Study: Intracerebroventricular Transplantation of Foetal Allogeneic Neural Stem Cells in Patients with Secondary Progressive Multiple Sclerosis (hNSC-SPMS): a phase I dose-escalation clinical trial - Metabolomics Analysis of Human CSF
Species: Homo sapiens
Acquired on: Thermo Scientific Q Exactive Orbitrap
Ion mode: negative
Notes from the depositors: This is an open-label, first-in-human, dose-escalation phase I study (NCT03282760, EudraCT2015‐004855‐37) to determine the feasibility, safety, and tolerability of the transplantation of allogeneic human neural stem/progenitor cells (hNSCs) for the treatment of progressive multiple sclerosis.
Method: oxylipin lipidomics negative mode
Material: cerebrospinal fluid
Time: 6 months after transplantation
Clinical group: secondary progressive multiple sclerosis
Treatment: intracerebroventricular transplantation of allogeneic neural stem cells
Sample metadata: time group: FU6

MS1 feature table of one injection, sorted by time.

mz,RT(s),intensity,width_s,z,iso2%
192.0773,105,6.6e4,65,-,-
138.0298,105,3.0e4,23,-,-
141.0296,105,2.9e4,37,-,-
248.1154,105,2.1e4,14,-,-
146.9224,106,9.1e4,137,-,-
159.8930,106,6.6e4,148,-,-
111.0552,106,5.6e4,68,-,-
122.0712,106,2.8e4,63,-,-
164.9304,106,3.8e4,70,-,-
136.8933,106,3.7e4,7,-,-
172.0509,106,2.7e4,30,-,-
221.1042,106,6.4e4,64,-,-
186.0667,106,2.2e4,14,-,-
205.0727,107,3.2e4,29,-,-
246.1251,107,2.1e4,4,-,-
176.0823,107,1.1e5,69,-,-
220.1090,107,6.5e4,65,-,-
327.9743,107,2.4e4,11,-,-
235.9445,108,1.2e5,68,-,-
310.8546,108,3.6e4,27,-,-
132.0444,108,3.2e4,58,-,-
228.0889,108,3.0e4,24,-,-
263.1153,108,2.7e4,18,-,-
251.1152,108,2.6e4,34,-,-
203.0934,108,1.1e5,65,-,-
131.0604,108,4.5e4,67,-,-
236.1041,108,4.0e4,63,-,-
245.1040,108,3.9e4,40,-,-
259.1198,108,3.4e4,82,-,-
274.1315,108,2.9e4,23,-,-
281.9052,108,2.3e4,6,-,-
155.9019,108,2.2e4,36,-,-
166.0978,108,1.0e5,63,-,-
188.0824,108,6.8e4,68,-,-
119.0603,108,6.0e4,68,-,-
219.1249,108,3.8e4,61,-,-
214.0733,108,3.1e4,23,-,-
118.9651,108,2.8e4,60,-,-
260.1156,108,2.8e4,26,-,-
175.0870,108,2.8e4,53,-,-
165.0774,109,4.0e4,65,-,-
281.9502,109,3.0e4,60,-,-
212.0937,109,2.5e4,14,-,-
223.1198,109,2.8e4,59,-,-
204.0887,109,2.7e4,26,-,-
328.9041,109,2.1e4,27,-,-
123.0553,110,2.2e5,71,-,-
217.0727,110,2.3e4,16,-,-
184.0621,110,2.3e4,14,-,-
246.0998,110,2.1e4,2,-,-
134.0713,110,5.0e4,67,-,-
193.1090,110,4.7e4,60,-,-
161.0712,110,4.2e4,64,-,-
244.1204,110,3.8e4,39,-,-
206.0819,110,2.8e4,3,-,-
175.8609,110,2.6e4,27,-,-
174.0773,110,2.5e4,31,-,-
200.0825,110,2.3e4,13,-,-
213.0885,110,2.2e4,11,-,-
202.0982,110,5.9e4,67,-,-
161.0825,110,4.3e4,38,-,-
179.0931,110,3.9e4,66,-,-
118.9315,110,2.7e4,114,-,-
242.1047,110,2.7e4,22,-,-
151.0697,110,2.6e4,63,-,-
199.0620,110,2.5e4,23,-,-
136.9313,110,2.5e4,40,-,-
162.0777,110,2.0e4,8,-,-
159.0668,111,1.3e5,32,-,-
147.0667,111,1.1e5,32,-,-
230.1046,111,3.6e4,32,-,-
165.0548,111,2.4e4,5,-,-
196.9714,111,2.4e4,5,-,-
160.0872,111,2.2e4,18,-,-
200.0935,111,3.0e4,31,-,-
149.9360,112,1.1e5,138,-,-
226.0067,112,2.7e4,2,-,-
117.9275,112,3.0e5,150,-,-
132.0557,112,2.3e5,66,1,-
225.0074,112,1.6e5,4,-,-
147.9203,112,7.4e4,87,-,-
105.0446,112,7.4e4,71,-,-
215.0929,112,7.0e4,85,-,-
185.0817,112,5.6e4,101,-,-
198.0780,112,3.7e4,26,-,-
135.0666,112,2.9e4,64,-,-
256.1206,112,2.7e4,30,-,-
121.0589,112,2.5e4,35,-,-
250.1561,112,2.1e4,14,-,-
125.0709,112,2.1e5,65,-,-
131.0354,112,1.6e5,31,-,-
121.0508,112,1.5e5,34,-,-
157.0512,112,1.2e5,26,-,-
217.1092,112,1.2e5,63,-,-
171.0669,112,1.1e5,31,-,-
133.0510,112,1.1e5,31,-,-
205.1091,112,1.0e5,63,-,-
191.0933,112,1.0e5,65,-,-
146.0714,112,9.3e4,65,-,-
144.0557,112,8.2e4,33,-,-
172.0621,112,4.7e4,25,-,-
156.0559,112,4.4e4,31,-,-
158.0715,112,3.6e4,63,-,-
232.1202,112,3.5e4,60,-,-
258.1361,112,2.6e4,13,-,-
275.1516,112,2.6e4,64,-,-
169.0503,112,2.5e4,41,-,-
186.0779,113,6.1e4,18,-,-
117.0447,113,2.7e4,58,-,-
204.1139,113,5.1e4,65,-,-
194.9733,113,5.1e4,63,-,-
136.8935,113,3.7e4,40,-,-
148.9178,113,3.7e4,114,-,-
190.0729,113,3.6e4,23,-,-
140.0581,113,2.9e4,65,-,-
236.0930,113,2.8e4,4,-,-
210.0781,113,2.6e4,10,-,-
131.0432,113,2.3e4,30,-,-
190.0981,114,9.2e4,65,-,-
229.1092,114,7.6e4,70,-,-
168.1135,114,5.6e4,62,-,-
191.9468,114,4.7e4,131,-,-
154.0977,114,4.0e4,68,-,-
231.1248,114,3.9e4,78,-,-
183.0667,114,3.1e4,40,-,-
108.0555,114,2.6e4,34,-,-
174.8865,114,2.2e4,19,-,-
237.1358,114,2.1e4,20,-,-
164.0822,114,1.9e5,68,1,-
192.9284,114,7.1e4,86,-,-
132.9224,114,7.0e4,81,-,-
196.8943,114,4.1e4,71,-,-
255.0877,114,3.6e4,6,-,-
140.0819,114,3.5e4,64,-,-
114.9329,114,9.6e4,141,-,-
193.9262,114,9.5e4,87,-,-
147.0290,114,2.4e4,23,-,-
263.1516,114,2.2e4,16,-,-
187.0970,115,2.9e5,4,1,-
236.1405,115,5.0e4,66,-,-
209.0790,115,4.9e4,3,-,-
144.9225,115,4.7e4,107,-,-
147.9567,115,3.7e4,89,-,-
125.0960,115,2.9e4,3,-,-
280.9897,115,2.2e4,30,-,-
118.9257,115,8.3e4,66,-,-
153.1024,116,8.3e4,69,-,-
176.0921,116,4.4e4,14,-,-
194.9238,116,3.0e4,70,-,-
216.8535,116,4.4e4,92,-,-
243.0182,116,5.1e4,4,-,-
225.0738,116,4.0e4,5,-,-
200.1288,116,3.7e4,4,-,-
209.8223,116,2.2e4,19,-,-
261.1348,117,1.0e5,5,-,-
117.0593,117,2.2e4,3,-,-
165.0186,118,4.6e4,35,-,-
236.9121,119,2.1e4,16,-,-
135.0441,121,6.6e4,151,-,-
144.0445,121,3.6e4,67,-,-
118.9256,121,7.4e4,2,-,-
141.0911,121,5.0e4,8,-,-
273.0984,121,4.3e4,24,-,-
345.1558,121,4.1e4,4,-,-
127.0390,121,3.7e4,90,-,-
190.9493,121,2.4e4,84,-,-
200.9487,121,2.0e4,15,-,-
155.1068,122,3.7e4,20,-,-
154.9274,122,2.2e4,21,-,-
127.0753,122,2.1e4,30,-,-
118.9256,123,7.1e4,2,-,-
213.0773,123,3.2e4,84,-,-
281.9051,123,2.2e4,16,-,-
227.0897,123,1.4e5,6,1,-
288.0895,123,2.2e4,2,-,-
389.0916,124,2.3e4,2,-,-
217.0610,124,4.0e4,6,-,-
304.0256,124,2.2e4,5,-,-
289.0610,124,2.1e4,5,-,-
297.1345,124,5.0e4,8,-,-
343.1401,124,3.7e4,5,-,-
101.0595,124,3.6e4,5,-,-
112.9980,125,2.9e4,88,-,-
178.9932,125,2.0e4,9,-,-
224.0928,126,2.5e4,20,-,-
125.0960,126,6.8e4,5,-,-
209.0791,127,1.4e5,4,-,-
283.1190,127,2.2e4,26,-,-
249.9782,127,1.2e5,9,-,-
169.0862,127,4.0e4,51,-,-
148.9792,127,3.1e4,88,-,-
161.0124,127,3.0e4,81,-,-
543.2816,127,2.4e4,2,-,-
360.2396,128,7.7e4,3,-,-
225.0740,128,5.5e4,4,-,-
313.1296,128,2.7e4,15,-,-
139.0754,128,2.6e4,16,-,-
157.0861,129,3.1e5,5,1,-
143.0703,129,8.6e4,183,-,-
355.9876,129,7.5e4,6,-,-
307.9685,129,3.3e4,5,-,-
254.9368,129,5.6e4,4,-,-
308.9305,129,4.4e4,4,-,-
289.9061,129,3.9e4,5,-,-
421.9744,129,2.6e4,3,-,-
197.0816,129,2.5e4,38,-,-
327.1452,129,2.5e4,15,-,-
264.9660,130,2.5e5,4,-,-
255.0108,130,2.3e5,4,-,-
307.9480,130,1.1e5,4,-,-
382.0055,130,9.8e4,3,1,-
118.9256,130,6.9e4,8,-,-
267.9641,130,6.4e4,3,-,-
419.9776,130,5.4e4,3,-,-
221.0817,130,5.3e4,4,-,-
359.9461,130,5.1e4,6,-,-
223.9739,130,4.9e4,4,-,-
407.9843,130,4.8e4,4,-,-
375.0534,130,4.6e4,2,-,-
241.1084,130,4.1e4,47,-,-
306.9308,130,3.1e4,3,-,-
291.9031,130,3.0e4,5,-,-
326.9258,130,2.7e4,4,-,-
381.0264,130,2.5e4,3,-,-
441.9594,130,2.2e4,2,-,-
211.0460,130,1.9e5,3,-,-
281.0101,130,1.4e5,4,-,-
431.9616,130,1.4e5,4,1,-
299.9348,130,1.3e5,6,-,-
220.9756,130,9.3e4,4,-,-
310.9314,130,8.8e4,4,-,-
451.9884,130,8.7e4,3,1,-
253.0151,130,6.5e4,4,-,-
310.9632,130,6.1e4,6,-,-
355.0473,130,5.6e4,3,-,-
227.0156,130,5.4e4,4,-,-
301.9318,130,5.3e4,6,-,-
278.9945,130,4.8e4,4,-,-
307.9321,130,4.3e4,4,-,-
304.9327,130,4.0e4,4,-,-
299.1502,130,3.5e4,26,-,-
265.9654,130,3.3e4,4,-,-
229.0114,130,3.1e4,4,-,-
315.1453,130,2.8e4,19,-,-
499.9497,130,2.8e4,4,-,-
316.0751,130,2.8e4,141,-,-
312.9343,130,2.8e4,3,-,-
305.9691,130,2.2e4,2,-,-
212.0454,130,2.0e4,2,-,-
243.1238,130,9.0e4,12,-,-
375.1663,130,7.0e4,3,-,-
247.9633,130,6.7e4,5,-,-
281.9686,130,6.3e4,7,-,-
257.1033,130,5.1e4,21,-,-
335.8886,130,3.0e4,5,-,-
322.0000,130,2.8e4,6,-,-
279.0309,130,2.8e4,4,-,-
349.9172,130,2.6e4,5,-,-
141.0547,130,2.6e4,77,-,-
171.9461,130,2.5e4,61,-,-
269.1026,130,2.2e4,19,-,-
307.9843,131,1.3e5,6,-,-
541.2659,131,8.2e4,3,1,-
311.9604,131,3.5e4,5,-,-
267.0725,131,2.6e4,92,-,-
137.0234,132,3.2e4,100,-,-
211.0973,132,3.8e4,20,-,-
255.1241,132,3.5e4,24,-,-
286.9699,132,2.6e4,89,-,-
407.2079,132,5.9e4,2,-,-
422.0710,132,3.2e4,2,-,-
475.1826,132,2.9e4,3,-,-
168.9886,132,2.7e4,16,-,-
213.1130,133,6.2e4,21,-,-
573.1093,133,3.5e4,94,-,-
348.0337,133,3.5e4,3,-,-
185.0997,133,2.8e4,2,-,-
327.9749,133,2.3e4,7,-,-
121.0284,133,1.3e5,151,-,-
224.0122,133,6.2e4,2,-,-
118.9256,134,6.8e4,3,-,-
275.1505,134,3.6e4,3,-,-
138.0186,134,1.5e5,3,-,-
282.1327,134,3.3e4,2,-,-
189.9563,134,2.5e4,37,-,-
236.9121,134,2.4e4,68,-,-
287.1508,134,2.0e4,36,-,-
223.3750,135,1.1e5,1,-,-
539.2502,135,5.2e4,2,-,-
197.1178,135,3.0e4,60,-,-
168.0294,135,3.0e4,3,-,-
339.9196,135,2.6e4,71,-,-
263.0087,135,2.4e4,61,-,-
113.0596,135,2.3e4,36,-,-
154.9952,135,2.2e4,48,-,-
339.9560,135,1.9e5,3,-,-
222.6799,135,1.4e5,1,-,-
485.9779,135,9.0e4,3,1,-
296.9589,135,8.3e4,2,-,-
311.0028,135,7.4e4,3,-,-
309.0142,135,5.2e4,3,-,-
459.9991,135,4.4e4,3,-,-
216.1238,135,3.9e4,146,-,-
297.9565,135,3.7e4,2,-,-
342.9643,135,3.1e4,3,-,-
645.1310,135,2.8e4,88,-,-
447.0828,135,2.6e4,50,-,-
335.9610,135,2.4e4,9,-,-
230.9135,135,2.2e4,3,-,-
389.9386,135,2.1e4,2,-,-
313.1661,135,2.1e4,34,-,-
277.0158,135,2.2e5,2,-,-
242.0377,135,1.9e5,3,1,-
329.9273,135,1.9e5,3,-,-
535.9969,135,1.9e5,2,1,33
226.0065,135,1.7e5,2,-,-
243.0357,135,1.6e5,2,-,-
287.0447,135,1.4e5,3,-,-
227.0042,135,1.3e5,3,-,-
279.0128,135,1.1e5,2,-,-
343.9620,135,1.0e5,3,-,-
118.9256,135,8.1e4,3,-,-
331.9243,135,7.5e4,3,-,-
291.0161,135,7.4e4,2,-,-
240.0642,135,6.0e4,123,-,-
340.9648,135,5.6e4,3,-,-
167.0193,135,4.8e4,5,-,-
365.9039,135,4.5e4,3,-,-
331.0090,135,4.2e4,2,-,-
298.9541,135,4.1e4,3,-,-
285.0035,135,4.0e4,3,-,-
331.0711,135,3.7e4,3,-,-
283.0865,135,3.4e4,2,-,-
367.9007,135,3.2e4,3,-,-
595.1216,135,3.1e4,128,-,-
330.9263,135,3.1e4,3,-,-
507.9593,135,3.0e4,2,-,-
285.1346,135,3.0e4,23,-,-
324.9916,135,2.9e4,2,-,-
270.2157,135,2.8e4,35,-,-
269.1397,135,2.7e4,21,-,-
333.9333,135,2.6e4,2,-,-
278.0144,135,2.5e4,1,-,-
333.9633,135,2.4e4,52,-,-
193.0500,135,2.1e4,4,-,-
183.1020,136,3.8e4,32,-,-
145.9298,136,3.4e4,42,-,-
155.0705,136,3.0e4,64,-,-
419.0511,136,2.1e4,11,-,-
341.1606,136,2.1e4,18,-,-
329.1610,136,2.7e4,27,-,-
199.0219,136,2.0e4,63,-,-
143.0339,136,2.0e4,75,-,-
227.0896,137,2.0e5,3,1,-
497.0931,137,1.7e5,117,1,53
235.9260,137,7.4e4,71,-,-
235.9444,137,7.0e4,67,-,-
446.0853,137,4.3e4,147,-,-
283.1555,137,2.6e4,21,-,-
572.1125,137,2.6e4,87,-,-
311.1502,137,2.1e4,14,-,-
171.1019,137,2.3e5,30,-,-
271.1172,137,6.5e4,3,-,-
217.0609,137,5.4e4,4,-,-
101.0594,137,5.3e4,4,-,-
156.9983,137,3.2e4,104,-,-
289.0608,137,3.0e4,3,-,-
304.0253,137,2.7e4,2,-,-
150.0009,137,2.1e4,3,-,-
179.9356,137,2.2e4,13,-,-
258.1713,137,2.1e4,2,-,-
167.0706,137,2.0e4,30,-,-
331.2242,138,5.1e4,3,-,-
153.0912,138,4.2e4,19,-,-
225.9153,138,2.6e4,44,-,-
226.9971,138,3.5e4,72,-,-
172.1052,138,3.0e4,15,-,-
168.1022,139,3.7e4,146,-,-
297.0752,139,2.7e5,3,-,-
218.9821,139,2.2e5,111,-,-
299.0721,139,1.1e5,3,-,-
406.0210,139,8.4e4,3,1,-
150.9877,139,7.9e4,3,-,-
506.0369,139,6.7e4,3,-,-
361.0236,139,6.2e4,3,-,-
341.0648,139,5.8e4,3,-,-
351.1304,139,4.7e4,3,-,-
207.9308,139,4.5e4,62,-,-
329.0737,139,3.6e4,3,-,-
487.1830,139,3.0e4,2,-,-
387.9607,139,2.6e4,3,-,-
164.9303,139,2.4e4,40,-,-
404.0415,139,2.2e4,2,-,-
431.0110,139,2.0e4,2,-,-
364.0216,140,7.8e4,3,-,-
118.9257,140,7.1e4,11,-,-
405.1920,140,5.6e4,2,-,-
323.0544,140,5.3e4,3,-,-
576.1162,140,5.2e4,2,-,-
329.1761,140,4.4e4,2,-,-
